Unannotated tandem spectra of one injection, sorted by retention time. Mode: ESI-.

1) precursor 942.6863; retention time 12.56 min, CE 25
strong (>30%): 97.4788 112.9844
medium (5-30%): 86.5775 97.2267 102.5325 104.3519 116.6360 169.4890 173.2786 230.4982 275.5667 365.5655 380.7178 422.5545

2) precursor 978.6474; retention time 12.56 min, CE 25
strong (>30%): 112.9844
medium (5-30%): 147.0410 159.8873 180.9733 283.2181 435.4547 567.6155 679.3637 757.0390

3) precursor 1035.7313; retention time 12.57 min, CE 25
strong (>30%): 129.8603 486.8316 562.2299 911.1866 944.9006

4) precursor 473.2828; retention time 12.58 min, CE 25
strong (>30%): 473.2826
weak (<5%): 194.1645 298.1566 365.7260 384.3671

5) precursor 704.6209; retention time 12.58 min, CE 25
strong (>30%): 75.0824 76.8845 314.6776 658.6131 668.6180

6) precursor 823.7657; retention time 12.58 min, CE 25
strong (>30%): 88.9971 104.8539 220.7641 385.9172 537.1495 556.4943

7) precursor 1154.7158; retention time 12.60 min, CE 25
strong (>30%): 112.9843
medium (5-30%): 180.9723 972.7328

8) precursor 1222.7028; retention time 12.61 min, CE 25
strong (>30%): 112.9844
medium (5-30%): 180.9722 248.9605
weak (<5%): 972.7307

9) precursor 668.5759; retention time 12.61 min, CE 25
strong (>30%): 85.0333 118.1303 131.8548 194.1362 227.9043 344.3389 637.1688 653.2023

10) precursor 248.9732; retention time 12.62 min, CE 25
strong (>30%): 248.9731
weak (<5%): 112.9843

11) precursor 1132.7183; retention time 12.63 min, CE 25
strong (>30%): 100.9324 115.9194 158.9748
medium (5-30%): 134.1545 322.0775 460.1627 530.2588 628.3326 659.7732 893.1646

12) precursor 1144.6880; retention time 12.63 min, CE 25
strong (>30%): 102.9554
medium (5-30%): 170.9432 617.3815 1075.8038

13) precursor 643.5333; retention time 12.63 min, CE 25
strong (>30%): 85.7643 97.4464 97.4750 97.4818 109.4108 295.3828 548.3688 602.1812

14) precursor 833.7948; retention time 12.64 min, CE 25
strong (>30%): 230.0483 259.8668 281.2495 282.2511 480.8782 584.3285 811.0492

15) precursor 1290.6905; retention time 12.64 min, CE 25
strong (>30%): 112.9846
medium (5-30%): 180.9720 248.9602 356.7294 460.1566 1101.4993 1184.6401

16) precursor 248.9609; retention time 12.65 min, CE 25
strong (>30%): 112.9843

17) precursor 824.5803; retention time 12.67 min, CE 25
strong (>30%): 281.2488 309.2797 337.3106 756.5887
medium (5-30%): 123.9807 166.8392 305.2477 328.0812 446.3054

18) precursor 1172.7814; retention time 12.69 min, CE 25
strong (>30%): 101.0227 112.9843 143.0341 161.0452 221.0654 362.7165 409.2134 652.4932 888.6101 1136.7981

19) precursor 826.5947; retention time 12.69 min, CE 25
strong (>30%): 309.2797 758.6075
medium (5-30%): 81.0995 89.9537 150.9091 281.2493 337.3122 466.3313 534.7816 657.4656

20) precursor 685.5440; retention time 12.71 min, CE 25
strong (>30%): 96.0909 254.0542 255.2326 293.1976

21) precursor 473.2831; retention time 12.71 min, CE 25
strong (>30%): 473.2817
medium (5-30%): 97.4770
weak (<5%): 89.3092 98.9440 153.9598 301.5443

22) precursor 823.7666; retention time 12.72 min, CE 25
strong (>30%): 162.8857 198.2556 274.0497 342.3566 622.3262

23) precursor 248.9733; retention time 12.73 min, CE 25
strong (>30%): 248.9731
weak (<5%): 112.9843

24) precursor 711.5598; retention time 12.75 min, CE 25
strong (>30%): 101.0792 183.9924 281.2488 285.8824 288.3504 354.9118 591.9357

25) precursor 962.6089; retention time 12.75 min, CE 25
strong (>30%): 309.2803 367.3579 503.3547 630.3712 758.6044 894.6260 962.6104
medium (5-30%): 112.9838 152.9947 226.7995 274.9839 689.6826

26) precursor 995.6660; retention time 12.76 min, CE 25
strong (>30%): 112.9844
medium (5-30%): 180.9727 799.6678

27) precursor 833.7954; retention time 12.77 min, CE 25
strong (>30%): 168.0439 182.7861 281.2485 418.2945 543.3532 589.1724 734.7590 746.7562

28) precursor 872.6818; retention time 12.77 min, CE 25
strong (>30%): 152.9949 281.2486 367.3577 503.3514 785.6059
medium (5-30%): 78.9575 417.2425 521.3591 826.6753
weak (<5%): 112.9844 646.6161 812.6663

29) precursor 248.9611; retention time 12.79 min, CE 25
strong (>30%): 112.9843

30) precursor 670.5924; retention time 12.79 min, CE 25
strong (>30%): 97.4780
medium (5-30%): 81.6116 120.1526 169.6179 230.3159 452.1851

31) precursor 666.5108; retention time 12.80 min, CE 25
strong (>30%): 152.9954 241.2170 288.2934 377.2098 395.2201
medium (5-30%): 78.9572 83.0090 92.9524 212.7959 271.7847 313.8464 323.2577 370.2369 491.6781

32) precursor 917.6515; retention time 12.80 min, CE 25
strong (>30%): 102.9556
medium (5-30%): 83.0747 119.9446 240.1962 396.0667 484.0640 799.6730 809.9940

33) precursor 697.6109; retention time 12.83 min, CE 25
strong (>30%): 97.4744 97.4800 119.6570 123.6253 125.2893 179.3256 245.4433 258.4077

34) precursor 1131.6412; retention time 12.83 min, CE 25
strong (>30%): 112.9845
medium (5-30%): 180.9723 248.9602 298.9707 410.7830 554.7922 588.8143 650.3127

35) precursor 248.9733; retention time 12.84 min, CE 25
strong (>30%): 248.9731
weak (<5%): 112.9843

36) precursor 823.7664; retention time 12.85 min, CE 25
strong (>30%): 97.4745 97.4815 121.3364 166.0186 167.3869 539.4456

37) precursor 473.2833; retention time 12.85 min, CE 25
strong (>30%): 473.2829
medium (5-30%): 75.2814 97.4752 97.4814 103.3242 149.0695 169.7061 326.8719

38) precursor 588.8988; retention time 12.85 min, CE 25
strong (>30%): 112.9841 226.1395 248.9615 252.1945 371.8478 418.4752

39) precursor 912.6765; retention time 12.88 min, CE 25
strong (>30%): 112.9844
medium (5-30%): 96.9680 194.9072 399.9896 539.1301
weak (<5%): 230.0775 294.7498 455.2838

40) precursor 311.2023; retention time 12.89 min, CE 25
strong (>30%): 174.9555 311.1986
medium (5-30%): 146.9604 149.0964
weak (<5%): 81.9756 267.7340

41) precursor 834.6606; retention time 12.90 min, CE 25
strong (>30%): 187.9536 380.4303 382.4404 457.4875 697.0974 834.6589

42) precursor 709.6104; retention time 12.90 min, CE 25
strong (>30%): 87.9370 112.0650 148.0248 149.1653 395.9594 421.9980

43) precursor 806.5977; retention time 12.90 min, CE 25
strong (>30%): 100.9322 115.9194 158.9746

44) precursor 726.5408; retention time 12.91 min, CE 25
strong (>30%): 78.9174

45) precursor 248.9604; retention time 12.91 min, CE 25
strong (>30%): 112.9843

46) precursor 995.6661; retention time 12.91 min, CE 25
strong (>30%): 112.9843
medium (5-30%): 180.9726 683.1262 799.6669 950.4669
weak (<5%): 84.8765 251.9677 424.5064 459.5088 509.8153 530.8486 594.7567 728.1739

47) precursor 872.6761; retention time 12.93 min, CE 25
strong (>30%): 152.9951 281.2484 367.3586 503.3490 785.6088 872.6697
medium (5-30%): 78.9568 112.9840 417.2402 521.3609

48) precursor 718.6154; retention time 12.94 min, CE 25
strong (>30%): 242.9430 555.4497 672.6129
medium (5-30%): 112.1531

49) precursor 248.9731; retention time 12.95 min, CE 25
strong (>30%): 248.9730
weak (<5%): 112.9844

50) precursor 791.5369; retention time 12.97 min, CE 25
strong (>30%): 87.9233 103.9181 185.9491 507.3016 701.5323 745.5317 791.5345
medium (5-30%): 118.0838 141.9591 281.2505 526.1511 581.1161 671.5312

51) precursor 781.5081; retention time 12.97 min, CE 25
strong (>30%): 100.9320 103.9184 115.9198 158.9746 781.5101
medium (5-30%): 116.9192 149.9037 159.9754 455.3790 469.2782 497.2719 735.5048

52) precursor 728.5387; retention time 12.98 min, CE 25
strong (>30%): 80.9154
medium (5-30%): 78.9174

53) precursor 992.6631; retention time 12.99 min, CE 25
strong (>30%): 112.9844
medium (5-30%): 180.9718

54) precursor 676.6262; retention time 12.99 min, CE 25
strong (>30%): 86.7487 97.4798 136.5887 169.6873 255.7152 410.2683
medium (5-30%): 115.8795

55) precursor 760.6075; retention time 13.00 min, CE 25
strong (>30%): 112.9843
medium (5-30%): 139.0062

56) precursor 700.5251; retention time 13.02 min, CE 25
strong (>30%): 78.9174

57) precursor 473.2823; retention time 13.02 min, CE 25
strong (>30%): 473.2818
weak (<5%): 143.1056 227.2497 382.9011

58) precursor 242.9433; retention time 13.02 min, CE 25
strong (>30%): 174.9553
medium (5-30%): 146.9603

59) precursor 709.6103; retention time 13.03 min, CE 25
strong (>30%): 97.4800
medium (5-30%): 87.0071 100.5675 117.4647 172.7499 195.5804 211.0528 465.5587

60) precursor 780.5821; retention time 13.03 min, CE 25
strong (>30%): 100.9323 115.9194 158.9747

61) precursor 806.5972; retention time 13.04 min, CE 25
strong (>30%): 100.9323 115.9195 158.9746
medium (5-30%): 255.2323 317.3938 468.0578 607.2075 790.4409

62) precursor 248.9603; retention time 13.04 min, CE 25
strong (>30%): 112.9843

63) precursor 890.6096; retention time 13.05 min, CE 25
strong (>30%): 78.9174

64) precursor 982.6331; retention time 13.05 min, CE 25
strong (>30%): 102.9555
medium (5-30%): 112.9845 170.9438

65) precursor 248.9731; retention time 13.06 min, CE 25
strong (>30%): 248.9731
weak (<5%): 112.9843

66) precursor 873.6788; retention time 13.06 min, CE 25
strong (>30%): 84.9099 145.0260 152.9950 197.0235 263.8271 367.3567 368.3639 648.2910 786.6047 857.6151

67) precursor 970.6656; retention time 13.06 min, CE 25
strong (>30%): 100.9322 115.9194 158.9746

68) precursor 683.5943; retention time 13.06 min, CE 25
strong (>30%): 97.4802
medium (5-30%): 138.8050 193.1978 295.2290

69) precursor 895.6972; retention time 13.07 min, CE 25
strong (>30%): 80.9148 83.0237 84.0077 89.0224 101.0225 281.2487 282.2521 648.6299 810.6820 827.6303
medium (5-30%): 119.0334 318.3005 335.6505 412.7367

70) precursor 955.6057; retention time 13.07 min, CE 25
strong (>30%): 909.5974 955.5944
medium (5-30%): 171.9454 213.9565 539.4592 667.6877 863.5897

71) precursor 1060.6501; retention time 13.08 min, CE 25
strong (>30%): 112.9843
medium (5-30%): 82.9358 180.9728 248.9046 580.9924 832.6417

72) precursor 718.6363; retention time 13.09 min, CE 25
strong (>30%): 672.6304 682.6323
medium (5-30%): 174.9556 242.9436 418.4095 677.6622

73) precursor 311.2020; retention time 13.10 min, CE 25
strong (>30%): 174.9553 311.1992
medium (5-30%): 146.9601 149.0965 242.9430

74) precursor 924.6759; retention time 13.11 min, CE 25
strong (>30%): 112.9843

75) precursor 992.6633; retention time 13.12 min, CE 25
strong (>30%): 112.9844
medium (5-30%): 180.9724 551.6073
weak (<5%): 648.6339 822.9160

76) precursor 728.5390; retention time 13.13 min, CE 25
strong (>30%): 80.9146
medium (5-30%): 78.9173

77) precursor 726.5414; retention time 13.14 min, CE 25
strong (>30%): 78.9174
medium (5-30%): 97.4760

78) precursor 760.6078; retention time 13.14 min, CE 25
strong (>30%): 112.9844
medium (5-30%): 97.4793
weak (<5%): 230.9811

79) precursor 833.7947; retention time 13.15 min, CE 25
strong (>30%): 204.1008 278.0354 282.2539 595.8586 734.7666 746.7628

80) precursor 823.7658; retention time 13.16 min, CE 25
strong (>30%): 96.1236 299.3577 535.6578 581.2646

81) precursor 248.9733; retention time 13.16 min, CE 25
strong (>30%): 248.9731
weak (<5%): 112.9844

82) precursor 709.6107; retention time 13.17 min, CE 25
strong (>30%): 105.9324 114.0475 137.9717 505.9410

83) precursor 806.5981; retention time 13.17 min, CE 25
strong (>30%): 100.9323 115.9194 158.9746
weak (<5%): 99.9243

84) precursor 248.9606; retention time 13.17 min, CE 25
strong (>30%): 112.9843

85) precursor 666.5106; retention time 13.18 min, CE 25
strong (>30%): 241.2170 288.2927 377.2100
medium (5-30%): 142.0684 152.9948 241.2881 303.0164 395.2211 404.4873 489.0017 620.5934 666.5096

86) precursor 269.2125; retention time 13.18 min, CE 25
strong (>30%): 269.2127
medium (5-30%): 83.7066 97.4788 111.0429 119.2241 166.5534

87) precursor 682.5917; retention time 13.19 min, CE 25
strong (>30%): 80.0600 254.0279 289.8438 682.6004

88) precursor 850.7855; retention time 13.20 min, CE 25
strong (>30%): 303.2330
medium (5-30%): 136.0274 198.0181 203.0153 226.9755 230.1917 238.1867 238.9328 315.7384 367.3569 549.7074

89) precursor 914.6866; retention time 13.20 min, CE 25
strong (>30%): 281.2503 365.3433 854.6650
medium (5-30%): 102.9555 121.1049 253.2180 279.2318 356.3635 633.0247

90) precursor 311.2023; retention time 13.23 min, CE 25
strong (>30%): 174.9552 311.1993
medium (5-30%): 146.9601 149.0966
weak (<5%): 168.1826 177.9330 233.9909

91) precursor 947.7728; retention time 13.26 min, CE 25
strong (>30%): 100.9322 115.9194 158.9749
medium (5-30%): 161.2101 179.0725 198.9035 280.0829

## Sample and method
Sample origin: Homo sapiens
MS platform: Thermo Q Exactive Orbitrap
Material: renal cancer cells
Extract: methanol-chloroform lipid extraction
Genotype: STBD1 knockdown (shSTBD1)
Strain: RCC4
Medium: DMEM with 10% fetal bovine serum
Method: negative ion mode
Study: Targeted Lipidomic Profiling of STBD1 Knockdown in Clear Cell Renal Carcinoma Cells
